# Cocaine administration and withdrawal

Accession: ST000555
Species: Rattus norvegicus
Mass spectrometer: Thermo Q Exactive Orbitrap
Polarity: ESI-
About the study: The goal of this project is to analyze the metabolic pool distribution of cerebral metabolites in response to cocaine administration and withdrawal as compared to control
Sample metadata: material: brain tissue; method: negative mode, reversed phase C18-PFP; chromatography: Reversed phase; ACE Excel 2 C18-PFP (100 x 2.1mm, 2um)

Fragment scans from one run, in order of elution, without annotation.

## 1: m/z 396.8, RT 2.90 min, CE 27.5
181.1	2
198.1	100

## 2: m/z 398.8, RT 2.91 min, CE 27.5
181.0	2
198.0	100
199.0	74
200.1	17

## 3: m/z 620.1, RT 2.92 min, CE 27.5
181.0	25
182.9	10
198.1	89
198.9	13
200.0	34
276.1	11
293.0	100
294.0	37
295.0	71
296.0	12
311.0	13
312.1	8
331.0	9
332.0	7
340.1	8
414.1	9
419.2	9
420.1	9
421.1	47
450.1	7
458.0	29
459.2	15
460.2	23
461.1	7
492.1	10
493.3	23
494.2	37
495.2	49
496.1	8
504.4	26
505.3	9
576.1	11
601.0	11
602.3	24
603.2	33
604.3	23

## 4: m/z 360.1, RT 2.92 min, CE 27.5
198.0	23
240.1	2
270.0	100
282.1	2
300.0	6
312.0	51
324.2	1
342.1	4

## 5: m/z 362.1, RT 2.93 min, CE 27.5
198.0	5
199.0	7
200.1	23
242.1	3
270.2	16
271.1	47
272.0	100
283.0	1
284.1	2
301.1	3
302.0	6
312.1	4
313.1	29
314.0	56
326.1	1
343.0	3
344.1	4

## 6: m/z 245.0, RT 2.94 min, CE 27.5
201.1	100

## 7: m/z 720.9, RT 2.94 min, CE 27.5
240.1	1
270.0	24
282.1	2
294.1	3
300.1	1
312.0	11
360.0	100

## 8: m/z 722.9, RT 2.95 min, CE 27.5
240.1	1
270.0	22
271.1	3
294.1	3
312.0	10
313.2	2
360.0	100
361.0	19

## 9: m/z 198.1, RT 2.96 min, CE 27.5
72.1	2
153.1	1
153.9	1
165.0	2
181.0	100
182.0	7
198.0	1

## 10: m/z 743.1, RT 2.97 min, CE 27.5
270.2	4
292.1	3
312.0	1
351.8	2
360.2	4
381.7	2
419.1	2
491.0	4
563.1	21
581.1	37
582.2	5
632.1	1
653.1	100
654.2	5

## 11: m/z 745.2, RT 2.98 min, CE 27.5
270.1	2
294.1	1
314.2	1
360.0	3
361.2	2
362.1	1
384.0	4
420.8	1
456.0	2
486.1	4
493.0	3
546.1	3
564.2	9
565.1	16
581.2	5
582.1	11
583.1	23
612.0	3
633.6	2
637.1	2
653.2	10
654.0	47
655.1	100
680.4	1
685.2	2
701.2	1

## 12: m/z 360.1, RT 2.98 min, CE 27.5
198.0	21
240.1	1
269.9	100
282.0	2
300.0	5
312.2	36
324.1	6
342.0	7

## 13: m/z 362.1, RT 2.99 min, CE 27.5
198.0	5
199.0	8
200.0	23
242.0	1
270.0	14
271.1	48
272.0	100
283.2	2
284.1	2
301.0	3
302.1	5
312.3	3
313.0	19
314.1	41
325.0	4
326.1	6
343.1	5
344.1	8

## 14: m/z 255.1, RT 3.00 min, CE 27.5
196.9	1
212.0	32
213.2	4
240.0	100
241.1	16
255.1	8

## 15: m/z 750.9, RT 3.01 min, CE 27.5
255.1	37
375.2	100
631.2	2

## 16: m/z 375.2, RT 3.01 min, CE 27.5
241.1	4
255.0	100
256.1	3
257.1	1

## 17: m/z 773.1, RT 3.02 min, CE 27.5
337.2	2
396.4	2
397.2	23
457.2	13
472.3	1
494.2	3
528.9	1
533.2	15
535.2	3
542.3	2
543.3	3
593.1	4
600.5	2
622.4	2
639.2	2
653.1	100
655.2	6
657.3	2
696.4	1
713.0	4
753.4	6
754.4	2
760.4	1

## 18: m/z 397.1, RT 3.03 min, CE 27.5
241.1	2
256.1	16
263.0	2
304.9	2
337.1	100
339.1	63
349.1	1
355.0	2
378.1	1
379.1	9

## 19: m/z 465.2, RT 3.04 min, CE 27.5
148.0	2
190.1	14
191.1	5
192.0	11
270.9	11
272.0	100
273.1	13
405.1	4
420.3	1
421.2	1
422.0	3
446.2	2
447.0	2
448.1	1
465.0	1

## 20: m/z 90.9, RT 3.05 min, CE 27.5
58.9	5
70.9	7
88.8	3
91.0	100

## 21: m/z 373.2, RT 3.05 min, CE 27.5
218.0	1
238.0	2
241.1	100
243.1	1
255.1	100
256.0	2
257.0	44
258.1	6
283.1	8
284.4	2
285.3	2
300.3	1
313.1	3
326.1	1
327.1	2
328.0	2
329.0	3
330.1	1
340.0	1
344.3	3
354.0	4
355.1	11
356.0	5
363.1	1
373.5	1

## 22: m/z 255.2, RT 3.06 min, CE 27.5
109.0	1
122.9	1
152.2	3
157.2	3
162.2	2
181.0	1
185.0	4
187.1	3
193.0	1
193.9	3
195.3	5
198.0	2
209.1	3
210.0	7
212.1	100
213.1	11
215.0	1
224.3	7
225.0	3
226.3	5
227.0	4
235.6	8
236.9	14
238.2	5
240.1	58
241.2	7
245.8	1
255.2	11

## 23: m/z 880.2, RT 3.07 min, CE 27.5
764.0	1
769.1	1
807.3	3
814.0	2
814.7	1
821.3	4
827.9	1
836.0	22
836.6	25
837.4	1
843.2	19
843.9	7
848.9	4
849.7	4
857.0	1
857.9	81
858.6	100
859.6	4
861.0	1
862.2	2
863.0	1
865.2	32
866.1	4

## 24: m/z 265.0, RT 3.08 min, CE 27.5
152.0	4
194.0	100
195.0	11
206.0	15
206.9	2
221.0	1
222.5	1
223.1	4
231.0	1
237.0	3
265.1	1

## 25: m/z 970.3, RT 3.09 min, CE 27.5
349.3	6
350.3	1
673.2	1
737.2	24
738.0	6
746.2	9
777.1	14
778.0	2
786.1	41
787.0	5
802.6	2
916.6	2
917.4	2
921.5	1
944.0	2
947.8	1
952.2	100
953.0	45
960.9	2

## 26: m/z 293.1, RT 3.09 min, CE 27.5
213.1	2
249.1	100
250.0	14

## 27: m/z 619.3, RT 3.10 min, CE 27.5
208.1	11
211.0	10
226.2	17
264.3	3
278.0	2
301.1	4
308.3	2
310.1	2
335.2	6
336.3	2
340.3	6
348.1	6
357.3	5
397.3	3
398.3	2
409.3	11
410.1	5
448.5	5
454.3	8
470.3	3
503.2	2
504.3	20
505.3	11
506.7	3
521.8	2
529.4	3
531.5	3
558.2	4
560.0	2
574.1	4
575.4	100
576.5	31
596.7	2
600.2	7
601.3	15
602.2	8

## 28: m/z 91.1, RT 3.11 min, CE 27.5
59.0	7
71.0	8
88.9	4
91.0	100

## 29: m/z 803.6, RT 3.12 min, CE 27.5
692.1	100
693.1	50
781.4	2
784.3	4
785.4	3
786.3	1

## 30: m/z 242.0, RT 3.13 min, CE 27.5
225.1	100

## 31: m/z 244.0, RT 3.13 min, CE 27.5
225.9	7
227.0	100

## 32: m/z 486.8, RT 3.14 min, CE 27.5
225.0	7
227.0	5
242.0	100
243.2	16
243.9	82

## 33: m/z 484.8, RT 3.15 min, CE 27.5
225.0	5
242.0	100

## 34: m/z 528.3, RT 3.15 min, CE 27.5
244.1	4
257.9	1
259.0	1
275.2	1
290.2	1
300.2	11
301.2	2
302.2	2
334.1	30
335.3	6
346.2	2
348.3	2
358.2	4
366.1	100
367.2	14
390.2	3
408.0	1
453.3	2
493.3	4
496.1	1
508.9	25
509.9	11
510.9	8
527.9	2

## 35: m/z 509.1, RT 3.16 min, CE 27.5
224.9	20
225.9	3
227.0	16
228.0	2
241.9	100
243.1	23
244.0	92
245.0	12
263.1	3
265.2	2
339.3	1
340.1	1
464.4	1
465.5	2
466.3	1
489.9	2
491.3	1
492.2	1

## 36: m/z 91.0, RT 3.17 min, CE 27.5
59.0	7
71.0	8
88.9	5
91.0	100

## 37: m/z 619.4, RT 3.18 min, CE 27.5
208.0	23
211.1	13
221.0	1
226.0	31
227.1	2
251.4	1
264.3	6
280.3	2
310.2	1
332.4	2
339.6	2
353.0	1
365.6	5
373.2	3
375.3	3
376.2	2
377.0	2
391.9	2
396.9	1
407.2	2
409.3	17
410.5	7
460.2	4
464.4	1
478.2	2
504.3	30
505.3	7
544.1	4
552.6	2
557.4	1
575.4	100
576.5	41
581.2	1
600.5	8
601.3	13
602.1	5

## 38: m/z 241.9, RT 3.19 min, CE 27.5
196.9	2
197.9	3
223.1	2
224.9	100
225.9	3

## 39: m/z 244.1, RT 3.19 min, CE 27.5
181.2	1
183.1	1
198.9	4
200.0	3
200.9	2
225.2	8
226.8	100
228.0	9

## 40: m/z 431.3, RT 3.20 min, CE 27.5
191.8	4
229.3	3
240.7	4
243.2	6
273.0	5
275.1	12
287.4	4
300.1	5
301.2	3
305.1	9
306.3	5
313.1	3
318.4	2
319.2	57
320.1	9
340.9	4
349.2	35
350.2	12
351.1	100
352.2	25
367.2	3
371.0	3
384.2	4
386.1	13
387.0	6
388.3	4
391.0	3
396.4	3
398.1	7
399.3	3
404.0	3
409.4	3
412.2	24
413.3	20
414.4	8
415.1	3
